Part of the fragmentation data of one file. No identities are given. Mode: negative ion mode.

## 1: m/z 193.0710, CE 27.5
101.0232:100.0
71.0125:56.7
59.0125:55.3
193.0712:54.9
85.0283:34.6
73.0282:30.1
113.0233:21.0
83.0126:16.6
161.0448:10.8
97.0283:10.4
85.9994:8.6
87.0076:8.6
99.0075:8.5
75.0075:7.2
57.0331:6.8
55.0175:6.7
178.0264:6.1
72.9918:5.1
89.0230:4.6
69.0331:4.4
111.0075:4.0
125.0231:3.6

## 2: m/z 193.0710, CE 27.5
101.0232:100.0
59.0125:98.6
71.0125:78.9
193.0709:49.9
85.0282:42.4
73.0282:39.5
178.0262:20.1
83.0125:18.3
134.0362:18.3
113.0232:17.3
97.0282:16.4
99.0075:16.3
85.9997:13.7
161.0448:12.6
87.0075:11.8
55.0176:11.7
57.0331:8.7
72.9917:8.3
69.0332:8.1
58.0045:6.5
75.0075:6.4
89.0232:5.9

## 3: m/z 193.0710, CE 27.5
101.0232:100.0
59.0125:93.7
71.0125:78.4
193.0710:44.0
85.0282:42.5
73.0282:31.3
83.0126:24.3
75.0074:22.8
113.0232:14.5
85.9997:13.9
99.0075:12.1
97.0283:11.4
57.0332:10.6
87.0073:10.5
55.0176:10.2
72.9918:8.9
161.0446:7.3
69.0331:6.7
134.0361:5.9
89.0231:5.3
58.0046:5.2
178.0263:4.6

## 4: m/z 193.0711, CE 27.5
71.0125:100.0
101.0232:99.2
178.0266:95.6
59.0125:79.8
85.0282:73.6
161.0446:65.3
99.0078:54.7
73.0282:50.5
134.0366:48.5
70.0808:40.5
193.0711:31.3
87.0074:30.8
97.0283:29.1
113.0232:28.6
83.0125:25.6
133.0289:22.2
137.0236:18.7
69.0333:17.5
72.9917:17.4
149.0961:17.0
93.0335:16.0
85.9996:15.5

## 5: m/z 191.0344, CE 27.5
147.0442:100.0
191.0344:21.1
176.0108:6.7
148.0479:6.3
119.0493:4.8
85.0282:3.7

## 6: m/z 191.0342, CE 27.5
121.0284:100.0
111.0076:19.6
87.0075:8.8
191.0345:8.2
85.0282:8.0
147.0442:7.4
122.0317:6.0

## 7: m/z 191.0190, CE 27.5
111.0076:100.0
85.0282:61.4
87.0075:52.0
57.0332:11.4
191.0191:9.0
129.0183:5.9
112.0110:3.8

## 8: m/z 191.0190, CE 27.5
111.0076:100.0
85.0282:38.5
73.0282:24.5
72.9918:22.4
117.0182:20.8
173.0083:20.7
154.9977:17.6
191.0191:12.8
129.0183:11.3
99.0076:4.2
101.0232:3.7
112.0110:3.6

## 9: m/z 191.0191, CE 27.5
111.0077:100.0
85.0283:76.7
87.0075:56.2
57.0332:15.8
191.0193:8.2
176.0106:7.2
59.0125:5.4
129.0185:4.8
112.0111:3.2

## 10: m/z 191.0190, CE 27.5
111.0076:100.0
85.0282:41.7
73.0282:25.8
72.9918:23.6
173.0082:21.6
117.0183:21.2
154.9974:15.4
191.0191:13.0
129.0185:11.0
112.0110:4.7
99.0075:4.0
57.0332:3.5
83.0126:3.3

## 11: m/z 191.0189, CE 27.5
111.0076:100.0
87.0075:53.6
85.0282:32.5
191.0190:8.3
57.0332:6.8
129.0183:5.2
112.0110:4.1

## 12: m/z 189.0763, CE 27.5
129.0547:100.0
189.0764:35.1
127.0755:29.7
99.0804:27.7
143.1068:16.2
171.0653:6.3
145.0861:4.6
113.0961:4.4
59.0125:4.0
144.0437:3.7
130.0579:3.3
119.0494:3.2
163.0396:3.2
120.0446:3.1

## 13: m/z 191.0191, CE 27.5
111.0076:100.0
85.0282:40.6
73.0282:21.2
72.9918:20.3
117.0183:18.4
173.0083:17.7
154.9977:14.4
191.0189:11.6
129.0183:9.4
87.0075:7.1
112.0110:4.0
57.0333:3.5
99.0073:3.5
101.0232:3.1

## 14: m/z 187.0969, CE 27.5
125.0961:100.0
187.0969:39.2
97.0646:12.1
123.0806:6.2
126.0995:3.7
57.0333:3.4

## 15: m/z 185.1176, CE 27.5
185.1175:100.0
115.0389:48.8
59.0125:19.8
167.1067:8.9
71.0489:2.7
71.0126:1.9
116.0422:1.8
141.1274:1.5
183.1019:1.5

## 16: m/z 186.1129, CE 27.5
125.0962:100.0
186.1128:69.8
160.0509:9.7
123.0806:8.5
97.0648:8.4
142.1230:6.3
126.0996:3.8
57.0331:3.7
141.0912:3.7
65.0132:3.6
159.0662:3.3
168.1018:3.2

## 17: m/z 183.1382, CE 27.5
183.1383:100.0
69.9512:1.7
59.0123:0.7
157.0512:0.6

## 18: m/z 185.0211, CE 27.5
110.9841:100.0
78.9578:78.4
185.0213:26.0
152.9949:5.5
141.0911:4.5

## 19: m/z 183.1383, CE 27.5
183.1382:100.0
157.0511:1.1
156.0554:0.8
112.0394:0.6
124.0155:0.6
168.0045:0.6

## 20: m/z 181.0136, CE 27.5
93.0334:100.0
181.0135:22.4
137.0234:9.1
166.0265:5.1
94.0367:3.3
151.0026:3.3

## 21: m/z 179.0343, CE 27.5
135.0442:100.0
179.0343:14.1
87.0075:12.6
161.0448:7.7
134.0365:7.3
71.0125:4.8
136.0477:4.6
59.0125:4.2
99.0077:3.9
85.0283:3.1

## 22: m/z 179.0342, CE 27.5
135.0441:100.0
179.0342:16.0
136.0475:6.4
134.0363:6.3
87.0075:4.8

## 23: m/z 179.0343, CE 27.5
135.0442:100.0
87.0076:17.6
179.0343:13.0
161.0447:9.7
134.0364:8.3
71.0126:6.4
107.0492:5.6
136.0476:5.4
99.0076:5.3
59.0125:4.1
85.0284:4.1
125.0235:3.2

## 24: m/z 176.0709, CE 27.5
144.0445:100.0
162.0551:30.6
176.0708:13.9
145.0485:7.8
149.0235:6.1
117.0334:5.0
121.0284:3.4

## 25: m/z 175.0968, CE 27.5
72.9918:100.0
175.0968:79.2
75.0075:59.4
59.0125:12.4
134.0350:11.2
65.0132:8.8
148.0506:8.7
129.0912:8.0
106.0400:6.3
65.9973:5.2
133.0509:5.2
133.0398:5.0
145.0512:4.3
147.0447:3.4
105.0447:3.3
91.0292:3.2

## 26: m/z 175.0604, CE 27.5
115.0390:100.0
175.0605:44.9
85.0646:43.1
113.0597:36.2
157.0498:9.2
131.0704:8.3
59.0125:6.2
87.0076:4.8
115.0028:3.4

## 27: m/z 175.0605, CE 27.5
115.0390:100.0
85.0646:43.9
175.0604:40.0
113.0597:38.7
131.0704:8.5
59.0125:7.3
157.0499:7.0
116.0423:4.3

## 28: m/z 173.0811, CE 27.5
111.0804:100.0
173.0814:34.4
111.0077:18.9
83.0489:15.2
93.0333:14.1
112.0838:5.9
57.0333:5.8
129.0910:5.7
146.0347:5.0
109.0647:4.8
67.0176:4.3
85.0282:3.8
65.0132:3.4

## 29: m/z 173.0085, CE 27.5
111.0077:100.0
93.0334:72.7
67.0176:23.0
85.0282:19.1
146.0350:11.3
154.9977:10.6
111.0806:10.0
111.0440:8.0
65.0133:7.1
71.0126:6.2
59.0126:6.1
72.9919:5.9
69.0334:5.3
83.0125:5.0
131.0356:4.7
99.0076:4.4
112.0110:4.0
119.0240:4.0
131.0815:4.0
145.0284:3.8
60.9917:3.6
65.9972:3.5

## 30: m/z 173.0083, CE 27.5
111.0076:100.0
85.0282:18.1
154.9977:12.9
72.9918:5.3
83.0126:5.0
173.0082:4.9
67.0176:4.3
112.0110:4.2
101.0232:3.1

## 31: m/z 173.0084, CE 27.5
111.0076:100.0
85.0282:16.7
154.9976:11.1
67.0176:5.6
83.0125:5.4
93.0333:5.3
72.9918:4.6
112.0108:4.4
173.0085:4.2

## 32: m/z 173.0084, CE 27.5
111.0076:100.0
85.0282:17.5
154.9977:12.6
173.0083:5.3
72.9918:4.7
112.0109:3.8
67.0175:3.7
83.0125:3.4

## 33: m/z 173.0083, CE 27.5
111.0076:100.0
85.0282:17.3
154.9977:12.1
72.9918:6.3
93.0334:5.7
67.0176:5.1
83.0126:4.7
112.0111:4.4
173.0084:4.2

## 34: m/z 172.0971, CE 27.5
130.0864:100.0
93.0334:34.5
67.0176:9.8
172.0962:9.8
111.0076:7.9
144.0447:7.2
128.1074:5.8
111.0441:5.4
146.0352:4.6
131.0900:3.6
111.0805:3.3
58.0285:3.2
65.0132:3.2

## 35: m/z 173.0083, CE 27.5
111.0076:100.0
85.0282:17.3
154.9976:12.2
173.0085:4.7
72.9918:4.5
83.0126:4.4
112.0109:4.3
67.0175:3.3

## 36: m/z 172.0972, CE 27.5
130.0863:100.0
93.0334:22.0
172.0966:10.6
67.0176:7.0
111.0076:5.2
144.0445:3.6
131.0902:3.2

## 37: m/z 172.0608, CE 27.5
128.0707:100.0
172.0607:63.7
111.0077:53.0
71.0126:49.0
93.0333:27.4
142.9977:21.8
99.0077:16.5
124.9869:15.3
131.0818:12.3
67.0177:9.2
100.0757:8.2
85.0283:6.4
58.0284:6.0
70.0790:5.6
111.0441:5.4
57.0331:4.6
130.0502:4.6
129.0742:4.2
74.0234:3.8
83.0125:3.5
111.0803:3.4
115.0028:3.4

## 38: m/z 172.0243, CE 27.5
128.0707:100.0
71.0125:79.2
111.0077:56.4
131.0816:35.2
142.9977:34.1
99.0076:33.2
72.9918:24.3
124.9870:23.7
93.0333:20.7
85.0283:19.3
58.0285:17.8
110.0237:16.2
87.0075:15.8
100.0756:12.8
172.0248:11.4
66.0336:10.1
83.0126:9.9
57.0332:8.0
67.0175:7.0
84.0444:6.3
73.0282:6.0
86.0600:5.7

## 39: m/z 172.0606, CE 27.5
128.0706:100.0
172.0607:66.2
111.0076:40.2
71.0125:23.0
93.0333:15.0
100.0756:13.8
58.0285:12.8
142.9975:12.6
85.0282:8.6
129.0738:6.9
99.0075:6.6
112.9867:6.5
124.9871:5.7
154.9969:4.9
83.0125:4.6
87.0076:4.6
111.0439:4.4
131.0816:4.1
72.9919:4.0
86.0599:4.0
126.0549:3.9
57.0332:3.7

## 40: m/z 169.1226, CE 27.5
169.1226:100.0
125.0234:8.0
142.0402:7.7
110.0238:3.4
143.0354:2.6
115.0291:2.3
125.0961:2.3
125.9948:1.8
97.0283:1.7
116.0242:1.7
140.0340:1.6
57.0331:1.5
69.0331:1.5
65.0132:1.4
125.0599:1.3
66.0336:1.2
89.0131:1.2
97.0644:1.2
98.0235:1.2
127.0504:1.1
129.0323:1.1
58.0284:1.0

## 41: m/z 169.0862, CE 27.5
125.0961:100.0
71.0489:35.0
169.0861:10.3
123.0804:9.1
83.0490:8.4
55.0176:8.1
126.0995:7.9
125.0235:7.6
69.0332:6.5
142.0399:3.6
97.0647:3.1

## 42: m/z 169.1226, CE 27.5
169.1227:100.0
125.0234:12.2
142.0401:5.5
125.0961:3.1
125.9948:2.8
97.0283:2.7
110.0239:2.7
143.0350:2.5
140.0345:2.1
65.0132:1.9
66.0336:1.8
115.0294:1.8
97.0647:1.5
116.0241:1.5
129.0323:1.3
69.0334:1.2
125.0602:1.2
57.0332:1.1
71.0124:1.1
109.0285:1.1
85.0285:0.9
64.0180:0.8

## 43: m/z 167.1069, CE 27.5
152.0106:100.0
167.1070:72.7
108.0206:42.7
123.0440:27.6
59.9840:9.1
124.0156:7.6
99.0440:6.5
95.0129:6.4
125.0236:6.4
91.0179:6.1
123.0078:5.8
95.0493:4.9
140.0242:4.9
83.0491:4.7
85.0394:4.7
153.0149:4.4
82.0399:4.3
97.0282:4.3
123.0808:4.3
82.0285:4.2
111.0079:4.1
111.0439:4.1

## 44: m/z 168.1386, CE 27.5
58.0285:100.0
125.0234:58.5
168.1377:6.1
69.0332:5.1
132.8668:5.0
97.0284:4.6
125.0961:4.5

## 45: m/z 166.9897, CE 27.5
166.9897:100.0
152.0106:63.3
108.0206:24.8
123.0441:18.5
124.0155:5.1
138.9943:4.9
123.0076:4.7
95.0128:4.2
95.0490:3.4
125.0232:3.1
91.0176:2.7
97.0282:2.7
69.0332:2.6
123.0804:2.5
153.0144:2.4
82.0286:2.0
85.0392:1.9
140.0247:1.9

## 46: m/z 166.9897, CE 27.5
166.9897:100.0
152.0106:63.3
108.0206:24.8
123.0441:18.5
124.0155:5.1
138.9943:4.9
123.0076:4.7
95.0128:4.2
95.0490:3.4
125.0232:3.1
91.0176:2.7
97.0282:2.7
69.0332:2.6
123.0804:2.5
153.0144:2.4
82.0286:2.0
85.0392:1.9
140.0247:1.9

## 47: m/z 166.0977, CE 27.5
124.0757:100.0
166.0978:42.7
109.0271:20.5
65.9972:14.7
152.0107:9.9
125.0792:5.9
108.0203:5.2
66.0085:3.6
123.0442:3.1

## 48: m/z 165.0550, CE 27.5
135.0442:100.0
107.0491:43.3
121.0285:25.1
134.0365:10.6
136.0476:5.7
106.0412:4.9
165.0551:4.5
137.0237:3.3
147.0440:3.2

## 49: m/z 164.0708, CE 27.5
147.0442:100.0
164.0709:45.1
72.0078:40.4
148.0476:7.8
121.0282:3.1

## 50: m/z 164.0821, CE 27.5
164.0821:100.0
66.0084:12.7
134.0349:9.8
149.0585:7.5
121.0284:5.6
120.0525:1.4
68.0004:0.8
150.0312:0.8
148.0506:0.7
82.0400:0.5

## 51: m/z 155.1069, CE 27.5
155.1068:100.0
84.0442:11.2
96.0079:10.1
127.0027:8.7
83.0126:6.3
55.0175:5.9
58.0284:5.9
129.0448:5.3
111.0440:5.2
65.0132:4.6
83.0488:4.3
112.0389:4.3
111.0075:4.2
85.0284:4.0
114.0548:4.0
71.0124:3.8
74.0234:3.8
101.0132:3.7
111.0802:3.6
57.0332:3.5
59.0124:3.4
113.0345:3.4

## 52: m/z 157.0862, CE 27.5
57.0332:100.0
113.0961:52.4
157.0861:43.3
130.0401:37.4
65.0132:20.4
115.0290:10.3
89.0133:9.1
111.0802:7.3
85.0646:6.9
91.0289:6.4
116.0245:5.1
59.0126:4.6
97.0648:4.6
131.0351:4.6
127.0027:4.3
99.0803:3.6
114.0994:3.5
84.9919:3.4
115.0025:3.1

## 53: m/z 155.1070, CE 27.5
155.1070:100.0
73.0282:20.2
137.0962:7.5
127.0028:6.8
96.9588:6.5
83.0129:4.1
84.0443:3.2
111.0441:3.1
140.0107:2.8
93.0334:2.7
83.0489:2.5
55.0176:2.4
71.0126:2.4
85.0283:2.2
114.0552:2.0
67.0177:1.8
99.9246:1.8
111.0076:1.8
109.0286:1.5
137.0235:1.4
57.0333:1.3
72.9918:1.3

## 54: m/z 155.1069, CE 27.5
155.1069:100.0
73.0283:20.6
137.0961:8.5
127.0030:6.6
85.0283:6.3
84.0442:5.0
83.0127:3.8
83.0491:3.3
55.0176:3.2
111.0441:3.2
71.0126:2.9
140.0102:2.9
113.0234:2.8
114.0547:2.7
59.0124:2.5
111.0076:2.5
65.0132:2.3
96.0079:2.3
96.9590:2.3
109.0286:2.0
129.0449:2.0
111.0807:1.9

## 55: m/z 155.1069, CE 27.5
155.1068:100.0
111.0077:2.0
83.0128:1.2
84.0442:1.2
65.0132:1.1
140.0098:1.1
96.0080:0.9
58.0286:0.8
111.0442:0.8
57.0333:0.7
59.0125:0.7
67.0173:0.7
127.0027:0.7
133.0513:0.7
76.9948:0.6
111.0801:0.6
112.0512:0.6
113.0341:0.6
137.0962:0.6
146.8118:0.6

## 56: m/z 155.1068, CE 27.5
155.1068:100.0
84.0442:17.4
96.0079:10.4
83.0126:9.9
65.0132:7.6
111.0074:6.9
58.0284:6.3
129.0445:5.3
74.0234:5.1
93.0334:4.8
111.0552:4.7
113.0346:4.7
98.0238:4.4
102.0087:4.4
128.0244:4.3
59.0124:4.2
101.0133:4.2
83.0491:3.7
89.0133:3.6
57.0331:3.2
125.0349:3.1
86.0234:3.0

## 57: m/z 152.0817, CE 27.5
152.0820:100.0
109.0283:35.2
66.0336:32.3
83.0112:6.6
68.0241:5.0
108.0205:3.6
137.9949:2.6
78.9578:2.2
81.0333:1.8
109.9999:1.7
80.0492:1.5
108.0444:1.4
137.0188:1.4
67.0368:1.3
125.0231:1.3

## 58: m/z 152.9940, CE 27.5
78.9578:100.0
109.0284:94.5
152.9950:74.3
96.9683:9.4
108.0207:8.3
110.0319:3.6
81.0334:3.5

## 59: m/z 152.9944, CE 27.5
109.0284:100.0
78.9578:35.6
152.9949:27.1
108.0205:7.2
110.0315:5.0
81.0333:4.1

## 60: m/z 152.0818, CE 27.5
152.0819:100.0
109.0283:15.8
83.0112:7.2
66.0335:6.1
68.0240:4.3
108.0206:1.2
80.0492:1.0
95.0114:1.0
96.0191:1.0
125.0705:0.8
137.9949:0.8
81.0331:0.7
66.0081:0.6
108.0446:0.5
137.0187:0.5

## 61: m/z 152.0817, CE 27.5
152.0819:100.0
66.0336:53.2
109.0283:52.7
83.0113:7.3
108.0206:5.7
68.0241:5.2
137.9947:4.3
109.9998:3.1
81.0334:3.0
108.0443:2.5
137.0191:2.3
125.0235:2.1
78.9576:1.9

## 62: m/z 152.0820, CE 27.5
152.0820:100.0
66.0336:27.8
109.0283:26.9
83.0112:6.7
68.0241:4.4
108.0206:3.3
137.9952:2.7
109.9995:1.9
81.0333:1.5
125.0234:1.5
80.0493:1.4
108.0448:1.4
67.0368:1.1
137.0191:1.1
66.0083:1.0
125.0711:1.0
123.0441:0.9
139.0390:0.9

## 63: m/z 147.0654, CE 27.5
72.9918:100.0
75.0075:45.2
147.0654:33.5

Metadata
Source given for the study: Cucurbita moschata
Acquired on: Q Exactive
Study: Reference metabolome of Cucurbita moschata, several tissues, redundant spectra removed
